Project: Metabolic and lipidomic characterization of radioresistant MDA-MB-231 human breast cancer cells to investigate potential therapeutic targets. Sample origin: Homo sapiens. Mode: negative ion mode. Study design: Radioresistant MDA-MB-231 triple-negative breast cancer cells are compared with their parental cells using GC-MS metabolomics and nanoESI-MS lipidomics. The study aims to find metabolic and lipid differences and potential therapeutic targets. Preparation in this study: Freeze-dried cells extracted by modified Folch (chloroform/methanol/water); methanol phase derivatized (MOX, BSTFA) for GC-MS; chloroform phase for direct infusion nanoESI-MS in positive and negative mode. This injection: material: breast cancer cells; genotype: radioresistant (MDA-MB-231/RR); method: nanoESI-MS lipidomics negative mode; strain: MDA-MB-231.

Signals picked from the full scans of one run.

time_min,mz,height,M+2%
0.75,1012.5,2.8e3,-
0.75,782.2,2.8e3,-
0.75,887.7,6.7e3,-
0.75,534.6,5.8e3,-
0.75,784.9,5.1e3,-
0.75,558.4,4.7e3,-
0.75,567.3,4.6e3,-
0.75,632.2,4.2e3,-
0.75,633.0,4.1e3,-
0.75,766.6,3.6e3,-
0.75,773.6,2.8e3,-
0.75,560.7,5.6e3,-
0.75,758.6,4.6e3,-
0.75,559.6,3.7e3,-
0.75,552.3,3.7e3,-
0.75,644.3,3.1e3,-
0.75,1012.0,2.9e3,-
0.75,1061.4,2.9e3,-
0.75,640.2,2.9e3,-
0.75,617.5,2.8e3,-
0.75,612.2,6.5e3,-
0.75,863.6,5.4e3,-
0.75,566.8,4.8e3,-
0.75,832.0,3.6e3,-
0.75,1062.6,3.3e3,-
0.75,1067.5,3.1e3,-
0.75,631.5,2.7e3,-
0.75,1088.2,2.7e3,-
0.75,588.7,2.6e3,-
0.75,759.0,4.2e3,-
0.75,722.6,3.7e3,-
0.75,1084.9,3.3e3,-
0.75,1038.5,3.2e3,-
0.75,591.2,3.1e3,-
0.75,749.8,3.0e3,-
0.75,618.4,2.7e3,-
0.75,641.1,2.7e3,-
0.76,568.2,6.5e3,-
0.76,599.9,3.8e3,-
0.76,1090.8,3.7e3,-
